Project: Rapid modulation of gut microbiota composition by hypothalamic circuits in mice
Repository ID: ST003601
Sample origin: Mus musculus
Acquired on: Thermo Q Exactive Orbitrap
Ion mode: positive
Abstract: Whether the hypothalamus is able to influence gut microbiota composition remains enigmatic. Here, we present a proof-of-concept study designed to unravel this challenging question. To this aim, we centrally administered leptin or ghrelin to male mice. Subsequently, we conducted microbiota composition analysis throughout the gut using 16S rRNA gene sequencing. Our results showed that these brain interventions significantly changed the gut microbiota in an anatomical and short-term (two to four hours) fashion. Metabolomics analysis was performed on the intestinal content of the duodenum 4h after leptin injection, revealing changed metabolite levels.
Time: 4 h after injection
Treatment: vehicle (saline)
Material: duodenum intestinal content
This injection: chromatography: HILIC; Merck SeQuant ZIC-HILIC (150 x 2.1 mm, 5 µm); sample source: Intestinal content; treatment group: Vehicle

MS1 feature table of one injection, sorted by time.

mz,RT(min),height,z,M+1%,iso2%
125.107,6.26,4.2e4,-,-,-
149.071,6.26,4.0e4,-,-,-
158.154,6.26,3.7e4,-,-,-
405.198,6.26,3.2e4,-,-,-
456.332,6.31,1.3e6,1,26,-
430.316,6.31,1.2e6,-,-,-
142.086,6.31,2.7e5,-,-,-
213.123,6.31,2.3e5,-,-,-
142.123,6.31,2.1e5,-,-,-
246.108,6.31,1.5e5,-,-,-
248.131,6.31,1.1e5,-,-,-
84.044,6.31,1.0e5,-,-,-
476.306,6.31,7.1e4,-,-,-
314.305,6.31,5.5e4,-,-,-
326.305,6.31,3.8e4,-,-,-
96.044,6.31,3.2e4,-,-,-
88.112,6.37,7.3e5,-,-,-
286.201,6.37,2.5e5,-,-,-
172.133,6.37,1.2e5,-,-,-
274.201,6.42,6.8e5,-,-,-
282.279,6.42,6.1e5,-,-,-
201.087,6.42,5.2e5,1,12,-
157.142,6.42,5.1e5,-,-,-
166.072,6.42,4.2e5,-,-,-
230.175,6.42,4.1e5,-,-,-
412.269,6.42,1.9e5,-,-,-
350.207,6.42,1.4e5,-,-,-
145.108,6.42,4.9e4,-,-,-
400.321,6.42,4.0e4,-,-,-
111.092,6.42,3.7e4,-,-,-
576.329,6.42,3.5e4,-,-,-
170.081,6.42,3.2e4,-,-,-
337.273,6.42,3.2e4,-,-,-
136.076,6.42,3.0e4,-,-,-
100.076,6.48,1.9e6,-,-,-
224.095,6.48,1.6e6,-,-,-
218.113,6.48,1.2e6,1,8,-
774.543,6.48,9.3e5,1,45,-
286.274,6.48,7.1e5,-,-,-
302.305,6.48,6.2e5,1,22,-
298.274,6.48,3.9e5,1,24,-
398.290,6.48,3.4e5,-,-,-
74.060,6.48,3.2e5,-,-,-
166.053,6.48,3.2e5,-,-,-
804.589,6.48,2.0e5,-,-,-
511.287,6.48,1.8e5,-,-,-
246.160,6.48,1.6e5,-,-,-
264.170,6.48,1.1e5,-,-,-
280.263,6.48,8.4e4,-,-,-
126.022,6.48,7.9e4,-,-,-
144.138,6.48,5.9e4,-,-,-
752.558,6.53,1.9e6,1,46,-
780.588,6.53,3.7e5,1,52,-
164.074,6.53,3.5e5,-,-,-
359.192,6.53,2.9e5,-,-,-
464.337,6.53,1.5e5,-,-,-
790.537,6.59,7.4e5,1,49,-
83.039,6.59,2.9e5,-,-,-
400.269,6.59,6.1e4,-,-,-
807.607,6.59,4.8e4,-,-,-
778.572,6.65,8.6e5,1,46,-
85.394,6.65,7.8e5,-,-,-
217.155,6.65,4.9e5,1,10,-
316.212,6.65,2.3e5,-,-,-
782.567,6.65,2.1e5,-,-,-
470.384,6.65,7.6e4,-,-,-
83.075,6.65,4.4e4,-,-,-
466.353,6.65,4.0e4,-,-,-
876.557,6.65,3.9e4,-,-,-
754.571,6.70,5.2e5,1,49,12
782.604,6.70,2.3e5,1,46,-
754.536,6.70,2.0e5,-,-,-
738.506,6.70,1.1e5,-,-,-
167.056,6.70,5.2e4,-,-,-
331.284,6.70,3.2e4,-,-,-
442.353,6.76,6.5e5,1,24,-
700.527,6.76,4.7e5,1,47,-
358.270,6.76,4.3e5,-,-,-
728.557,6.76,2.5e5,1,41,-
796.584,6.76,2.4e5,1,41,-
468.369,6.76,1.8e5,-,-,-
84.044,6.76,1.2e5,-,-,-
140.071,6.76,5.7e4,-,-,-
184.108,6.76,3.9e4,-,-,-
756.549,6.76,3.8e4,-,-,-
174.076,6.76,3.1e4,-,-,-
440.337,6.81,1.5e6,1,27,-
444.368,6.81,1.2e6,-,-,-
102.066,6.81,8.5e5,-,-,-
730.537,6.81,3.5e5,1,43,-
83.055,6.81,2.1e5,-,-,-
83.075,6.81,7.1e4,-,-,-
316.222,6.81,6.6e4,-,-,-
83.045,6.81,6.6e4,-,-,-
355.284,6.81,5.6e4,-,-,-
370.355,6.81,3.6e4,-,-,-
462.266,6.87,8.5e5,1,27,-
133.330,6.87,2.1e5,-,-,-
730.572,6.87,1.4e5,-,-,-
171.076,6.87,8.1e4,-,-,-
852.558,6.87,7.6e4,-,-,-
115.050,6.87,7.4e4,-,-,-
758.604,6.87,7.0e4,-,-,-
438.321,6.87,5.2e4,-,-,-
379.284,6.87,4.4e4,-,-,-
313.273,6.87,3.1e4,-,-,-
480.277,6.93,1.5e6,1,26,-
84.057,6.93,1.3e6,-,-,-
90.055,6.93,1.2e6,-,-,-
388.305,6.93,8.4e5,-,-,-
772.584,6.93,7.2e5,1,44,-
384.274,6.93,5.6e5,-,-,-
533.292,6.93,3.8e5,-,-,-
533.391,6.93,8.5e4,-,-,-
220.064,6.93,7.2e4,-,-,-
226.658,6.93,6.8e4,-,-,-
133.580,6.93,6.5e4,-,-,-
127.050,6.93,5.7e4,-,-,-
182.092,6.93,3.6e4,-,-,-
158.081,6.93,3.5e4,-,-,-
531.310,6.98,1.2e6,1,28,-
358.258,6.98,8.4e5,1,24,-
316.212,6.98,7.5e5,-,-,-
82.048,6.98,6.4e5,1,14,-
83.040,6.98,5.3e5,-,-,-
593.333,6.98,3.7e5,1,33,-
83.081,6.98,2.6e5,-,-,-
84.066,6.98,1.8e5,-,-,-
550.351,6.98,1.6e5,-,-,-
514.283,6.98,1.5e5,-,-,-
369.351,6.98,1.4e5,-,-,-
216.159,6.98,1.3e5,-,-,-
244.129,6.98,5.7e4,-,-,-
238.107,6.98,4.4e4,-,-,-
212.139,6.98,3.7e4,-,-,-
85.078,6.98,3.6e4,-,-,-
199.107,6.98,3.5e4,-,-,-
100.076,7.03,1.9e6,-,-,-
360.274,7.03,1.1e6,-,-,-
279.170,7.03,8.2e5,-,-,-
219.113,7.03,5.4e5,-,-,-
130.050,7.03,4.8e5,-,-,-
100.112,7.03,3.1e5,-,-,-
244.154,7.03,3.0e5,-,-,-
206.084,7.03,1.4e5,-,-,-
406.295,7.03,3.0e4,-,-,-
358.222,7.09,8.6e5,-,-,-
174.124,7.09,6.7e5,-,-,-
547.305,7.09,5.4e5,-,-,-
809.580,7.09,5.3e5,-,-,-
99.080,7.09,3.3e5,-,-,-
443.323,7.09,2.0e5,1,34,-
117.104,7.09,1.3e5,-,-,-
142.120,7.09,1.0e5,-,-,-
83.070,7.09,7.7e4,-,-,-
167.154,7.09,7.6e4,-,-,-
200.164,7.09,7.2e4,-,-,-
87.092,7.09,6.9e4,-,-,-
154.061,7.09,5.8e4,-,-,-
86.024,7.09,5.2e4,-,-,-
344.254,7.14,1.3e6,1,19,-
84.057,7.14,1.3e6,1,6,-
60.045,7.14,1.0e6,-,-,-
785.580,7.14,8.8e5,-,-,-
549.320,7.14,6.7e5,1,27,-
233.152,7.14,5.4e5,-,-,-
144.102,7.14,4.1e5,-,-,-
783.566,7.14,3.6e5,-,-,-
67.042,7.14,3.6e5,-,-,-
85.028,7.14,2.8e5,-,-,-
60.081,7.14,2.5e5,-,-,-
173.092,7.14,2.2e5,-,-,-
126.066,7.14,8.0e4,-,-,-
256.263,7.14,7.9e4,-,-,-
414.235,7.14,6.7e4,-,-,-
192.069,7.14,6.5e4,-,-,-
87.055,7.14,5.5e4,-,-,-
359.192,7.14,4.9e4,-,-,-
182.081,7.14,4.2e4,-,-,-
199.181,7.14,3.8e4,-,-,-
156.065,7.14,3.8e4,-,-,-
228.134,7.14,3.8e4,-,-,-
200.103,7.14,3.3e4,-,-,-
216.196,7.14,3.1e4,-,-,-
144.982,7.20,1.9e6,-,-,-
130.159,7.20,1.4e6,-,-,-
137.046,7.20,1.2e6,-,-,-
130.123,7.20,6.5e5,-,-,-
202.144,7.20,3.7e5,-,-,-
376.225,7.20,3.5e5,-,-,-
168.138,7.20,3.4e5,-,-,-
129.066,7.20,2.9e5,-,-,-
70.065,7.20,2.9e5,-,-,-
186.149,7.20,2.8e5,-,-,-
129.110,7.20,2.7e5,-,-,-
165.102,7.20,1.8e5,-,-,-
150.058,7.20,1.7e5,-,-,-
132.138,7.20,1.4e5,-,-,-
202.090,7.20,1.2e5,-,-,-
155.118,7.20,8.6e4,-,-,-
134.071,7.20,5.5e4,-,-,-
124.112,7.20,5.5e4,-,-,-
166.123,7.20,4.7e4,-,-,-
242.150,7.20,4.5e4,-,-,-
185.092,7.20,4.0e4,-,-,-
108.081,7.20,4.0e4,-,-,-
180.088,7.20,3.0e4,-,-,-
332.243,7.25,1.5e6,1,18,-
203.139,7.25,1.2e6,1,10,-
88.076,7.25,5.6e5,-,-,-
342.238,7.25,3.2e5,-,-,-
302.196,7.25,3.0e5,1,15,-
61.029,7.25,1.9e5,-,-,-
356.206,7.25,1.3e5,-,-,-
270.133,7.25,9.4e4,-,-,-
597.333,7.25,6.1e4,-,-,-
400.342,7.25,4.3e4,-,-,-
118.086,7.30,1.8e6,-,-,-
187.123,7.30,1.8e6,-,-,-
812.543,7.30,9.7e5,1,46,15
224.095,7.30,9.6e5,1,22,-
247.165,7.30,5.8e5,-,-,-
836.543,7.30,5.1e5,-,-,-
83.041,7.30,4.0e5,-,-,-
166.053,7.30,2.9e5,-,-,-
158.096,7.30,2.6e5,-,-,-
170.096,7.30,1.9e5,-,-,-
334.204,7.30,1.3e5,-,-,-
288.191,7.30,1.2e5,-,-,-
82.053,7.30,8.6e4,-,-,-
402.285,7.30,7.8e4,-,-,-
278.069,7.30,6.4e4,-,-,-
166.097,7.30,4.8e4,-,-,-
267.171,7.30,4.4e4,-,-,-
171.113,7.30,4.1e4,-,-,-
61.048,7.30,3.6e4,-,-,-
497.133,7.36,9.1e5,1,19,-
118.123,7.36,6.8e5,-,-,-
72.081,7.36,5.0e5,-,-,-
514.160,7.36,3.9e5,-,-,-
120.056,7.36,2.8e5,-,-,-
400.219,7.36,1.9e5,-,-,-
82.042,7.36,1.5e5,-,-,-
129.102,7.36,1.2e5,-,-,-
153.102,7.36,1.1e5,-,-,-
108.057,7.36,1.1e5,-,-,-
145.134,7.36,1.1e5,-,-,-
332.206,7.36,8.8e4,-,-,-
515.282,7.36,6.9e4,-,-,-
169.133,7.36,6.3e4,-,-,-
400.321,7.36,5.2e4,-,-,-
105.074,7.36,4.6e4,-,-,-
788.543,7.41,1.1e6,1,42,18
265.154,7.41,1.0e6,-,-,-
235.111,7.41,4.5e5,-,-,-
475.291,7.41,3.7e5,-,-,-
174.149,7.41,3.5e5,-,-,-
264.126,7.41,2.9e5,-,-,-
83.072,7.41,8.3e4,-,-,-
135.092,7.41,4.0e4,-,-,-
350.101,7.47,1.1e6,1,12,-
378.239,7.47,4.1e5,-,-,-
114.091,7.47,3.0e5,-,-,-
144.065,7.47,2.3e5,-,-,-
367.127,7.47,1.2e5,-,-,-
528.376,7.47,1.0e5,-,-,-
329.182,7.47,7.4e4,-,-,-
220.100,7.47,6.9e4,-,-,-
430.310,7.47,5.8e4,-,-,-
222.097,7.52,1.5e6,-,-,-
318.300,7.52,1.5e6,-,-,-
204.087,7.52,1.1e6,-,-,-
151.087,7.52,5.2e5,-,-,-
148.097,7.52,4.4e5,-,-,-
186.076,7.52,2.6e5,-,-,-
330.227,7.52,1.6e5,-,-,-
152.071,7.52,1.4e5,-,-,-
96.044,7.52,7.4e4,-,-,-
228.196,7.52,6.1e4,-,-,-
68.050,7.52,4.4e4,-,-,-
184.986,7.52,4.3e4,-,-,-
330.238,7.57,1.2e6,1,16,-
116.071,7.57,9.8e5,-,-,-
86.096,7.57,9.1e5,-,-,-
328.223,7.57,7.7e5,-,-,-
162.058,7.57,6.8e5,-,-,-
72.081,7.57,5.9e5,-,-,-
416.299,7.57,5.5e5,-,-,-
427.291,7.57,4.5e5,-,-,-
88.039,7.57,4.3e5,-,-,-
638.329,7.57,3.9e5,-,-,-
83.081,7.57,3.1e5,-,-,-
532.294,7.57,2.8e5,-,-,-
230.138,7.57,2.8e5,-,-,-
215.139,7.57,2.5e5,-,-,-
173.128,7.57,2.3e5,-,-,-
113.034,7.57,1.7e5,-,-,-
88.112,7.57,1.6e5,-,-,-
125.071,7.57,1.6e5,-,-,-
263.139,7.57,1.3e5,-,-,-
345.177,7.57,1.3e5,-,-,-
128.082,7.57,1.2e5,-,-,-
158.154,7.57,1.2e5,-,-,-
168.065,7.57,9.6e4,-,-,-
310.165,7.57,9.5e4,-,-,-
157.097,7.57,7.0e4,-,-,-
169.097,7.57,6.2e4,-,-,-
315.166,7.57,5.6e4,-,-,-
170.118,7.57,5.2e4,-,-,-
136.112,7.57,4.1e4,-,-,-
157.134,7.57,3.1e4,-,-,-
526.293,7.63,1.3e6,1,32,-
221.095,7.63,1.2e6,-,-,-
464.313,7.63,8.2e5,-,-,-
362.210,7.63,5.6e5,-,-,-
122.096,7.63,5.5e5,-,-,-
73.076,7.63,4.9e5,-,-,-
188.092,7.63,3.7e5,-,-,-
83.041,7.63,3.3e5,-,-,-
441.307,7.63,2.9e5,1,22,-
330.191,7.63,1.9e5,-,-,-
124.076,7.63,1.8e5,-,-,-
517.330,7.63,1.5e5,-,-,-
342.191,7.63,1.5e5,-,-,-
131.162,7.63,1.4e5,-,-,-
558.386,7.63,7.4e4,-,-,-
195.088,7.63,6.7e4,-,-,-
256.175,7.63,6.6e4,-,-,-
172.133,7.63,6.3e4,-,-,-
210.112,7.63,5.1e4,-,-,-
152.058,7.63,4.3e4,-,-,-
130.123,7.69,9.2e5,1,9,-
415.291,7.69,8.4e5,-,-,-
142.026,7.69,5.2e5,-,-,-
144.081,7.69,4.5e5,-,-,-
112.051,7.69,3.8e5,-,-,-
500.304,7.69,3.3e5,-,-,-
60.081,7.69,3.1e5,-,-,-
387.260,7.69,1.3e5,-,-,-
139.123,7.69,8.0e4,-,-,-
167.081,7.69,6.6e4,-,-,-
197.128,7.69,5.6e4,-,-,-
159.124,7.69,5.4e4,-,-,-
332.217,7.69,5.1e4,-,-,-
105.953,7.69,4.4e4,-,-,-
342.238,7.74,9.9e5,1,19,-
102.066,7.74,7.7e5,-,-,-
144.102,7.74,6.1e5,-,-,-
194.048,7.74,4.9e5,-,-,-
376.223,7.74,4.9e5,-,-,-
130.109,7.74,3.2e5,-,-,-
514.360,7.74,2.9e5,-,-,-
102.055,7.74,2.9e5,-,-,-
104.107,7.74,2.5e5,-,-,-
150.058,7.74,2.4e5,-,-,-
159.065,7.74,2.2e5,-,-,-
219.136,7.74,2.2e5,-,-,-
131.090,7.74,1.7e5,-,-,-
85.028,7.74,1.6e5,-,-,-
143.082,7.74,1.3e5,-,-,-
81.042,7.74,1.1e5,-,-,-
112.076,7.74,8.6e4,-,-,-
810.599,7.74,8.1e4,-,-,-
80.037,7.74,7.2e4,-,-,-
181.072,7.74,7.2e4,-,-,-
122.060,7.74,6.5e4,-,-,-
302.207,7.74,6.1e4,-,-,-
89.071,7.74,6.0e4,-,-,-
161.092,7.74,5.7e4,-,-,-
247.111,7.74,5.6e4,-,-,-
152.082,7.74,5.5e4,-,-,-
75.055,7.74,4.6e4,-,-,-
263.142,7.79,1.3e6,-,-,-
67.042,7.79,4.9e5,-,-,-
348.195,7.79,3.0e5,-,-,-
304.102,7.79,2.6e5,-,-,-
288.180,7.79,2.6e5,-,-,-
447.262,7.79,2.5e5,-,-,-
283.087,7.79,2.5e5,-,-,-
171.149,7.79,2.3e5,-,-,-
187.108,7.79,1.8e5,-,-,-
141.102,7.79,1.5e5,-,-,-
138.055,7.79,1.5e5,-,-,-
126.055,7.79,1.3e5,-,-,-
110.522,7.79,6.7e4,-,-,-
233.149,7.85,1.7e6,-,-,-
495.296,7.85,1.0e6,1,33,-
60.045,7.85,8.5e5,-,-,-
118.123,7.85,6.9e5,-,-,-
222.097,7.85,6.7e5,-,-,-
204.086,7.85,5.8e5,-,-,-
160.097,7.85,1.8e5,-,-,-
101.071,7.85,1.5e5,-,-,-
174.127,7.85,1.1e5,-,-,-
151.096,7.85,9.7e4,-,-,-
141.066,7.85,8.1e4,-,-,-
101.060,7.90,1.5e6,-,-,-
196.097,7.90,1.0e6,-,-,-
102.066,7.90,7.2e5,-,-,-
204.123,7.90,5.8e5,-,-,-
